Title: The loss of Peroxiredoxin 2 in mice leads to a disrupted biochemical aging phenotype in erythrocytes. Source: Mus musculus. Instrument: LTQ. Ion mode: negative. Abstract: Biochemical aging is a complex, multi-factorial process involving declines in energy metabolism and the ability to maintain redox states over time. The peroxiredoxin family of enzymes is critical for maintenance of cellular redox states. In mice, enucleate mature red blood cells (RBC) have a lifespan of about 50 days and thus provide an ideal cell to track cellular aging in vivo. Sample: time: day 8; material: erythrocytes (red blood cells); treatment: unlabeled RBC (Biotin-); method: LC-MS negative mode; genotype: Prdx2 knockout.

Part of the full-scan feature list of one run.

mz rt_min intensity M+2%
517.5 5.82 2.1e4 -
711.0 5.82 2.0e4 -
634.7 5.82 1.8e4 -
620.6 5.82 1.7e4 -
528.3 5.82 1.7e4 -
372.9 5.82 1.4e4 -
332.4 5.83 3.7e4 -
404.4 5.83 3.0e4 -
345.4 5.84 2.3e5 -
403.4 5.84 6.7e4 -
580.1 5.84 2.8e4 -
862.1 5.85 1.8e4 -
564.6 5.85 1.4e4 -
459.4 5.85 1.8e4 -
269.3 5.85 1.7e4 -
350.6 5.87 8.2e4 11
349.7 5.87 2.0e4 -
436.3 5.88 2.2e4 -
861.1 5.89 4.0e4 -
330.7 5.89 1.5e4 -
411.8 5.89 1.5e4 -
838.4 5.89 1.4e4 -
810.4 5.90 1.7e5 14
759.6 5.90 3.9e4 -
106.2 5.90 3.3e4 -
860.1 5.91 6.1e4 -
570.0 5.91 2.4e4 -
555.9 5.91 1.8e4 -
311.4 5.91 1.2e5 -
185.2 5.91 3.8e4 -
846.2 5.91 3.5e4 -
788.5 5.91 2.0e4 -
789.5 5.92 3.0e4 -
649.7 5.92 1.8e4 -
559.5 5.93 2.8e4 -
809.8 5.93 2.8e4 -
460.3 5.93 1.7e4 -
473.9 5.93 5.6e4 -
459.7 5.93 3.0e4 -
446.4 5.94 4.5e4 -
475.2 5.94 2.9e4 -
760.6 5.94 2.4e4 -
873.6 5.95 5.7e4 -
808.0 5.96 1.8e4 -
172.4 5.97 3.4e4 -
596.0 5.98 2.1e4 -
582.1 5.98 1.4e4 -
880.0 5.99 2.6e4 -
541.2 6.00 1.6e4 -
570.0 6.00 8.7e4 9
480.3 6.00 8.1e4 7
556.0 6.00 7.0e4 7
718.6 6.00 2.1e4 -
339.3 6.00 2.0e4 -
885.5 6.01 5.7e4 -
542.0 6.01 2.4e4 -
500.0 6.01 2.3e4 -
542.8 6.01 1.5e4 -
648.6 6.02 3.1e4 -
717.5 6.03 2.7e4 -
886.6 6.03 3.6e4 -
278.2 6.03 2.5e4 -
858.1 6.03 1.6e4 -
506.3 6.04 1.6e4 -
646.7 6.05 2.2e4 -
766.5 6.05 1.6e4 -
859.4 6.05 2.7e4 -
186.1 6.06 5.4e4 -
261.3 6.06 1.5e4 -
875.6 6.07 2.6e4 -
124.1 6.08 5.4e4 -
582.2 6.08 1.5e4 -
831.7 6.08 1.3e5 -
596.0 6.08 2.0e4 -
791.5 6.08 1.4e4 -
330.7 6.08 1.4e4 -
325.3 6.09 1.6e4 -
135.1 6.10 2.0e4 -
166.1 6.10 2.0e4 -
396.7 6.10 2.0e4 -
831.4 6.10 6.7e4 -
874.6 6.10 4.9e4 -
859.1 6.10 1.7e4 -
164.1 6.12 2.1e4 -
831.8 6.13 1.9e5 -
173.0 6.13 7.2e4 -
832.3 6.15 2.4e5 -
762.6 6.15 1.4e4 -
184.1 6.16 3.6e4 -
831.1 6.16 3.2e4 -
833.3 6.17 7.7e4 -
818.2 6.18 7.0e4 -
161.1 6.19 2.2e4 -
465.4 6.20 9.2e4 14
526.8 6.20 2.7e4 12
834.5 6.21 3.9e4 -
819.2 6.22 4.0e4 18
165.2 6.24 4.2e4 -
163.2 6.24 2.2e4 -
179.1 6.25 2.6e4 -
409.4 6.26 1.2e5 6
764.5 6.27 4.4e4 -
106.1 6.27 2.2e4 -
159.1 6.30 3.7e4 -
145.0 6.30 1.6e5 -
228.9 6.30 2.7e4 -
243.1 6.30 1.5e4 -
122.4 6.35 2.6e4 -
190.3 6.35 2.3e4 -
213.2 6.35 5.7e5 2
254.4 6.35 2.7e5 -
253.4 6.35 8.3e4 -
227.2 6.35 2.1e4 -
151.1 6.36 1.9e4 -
252.5 6.36 1.7e4 -
199.2 6.36 1.5e4 -
133.2 6.37 7.2e4 -
103.2 6.37 1.8e4 -
158.2 6.58 2.8e4 -
122.4 6.91 1.6e4 -
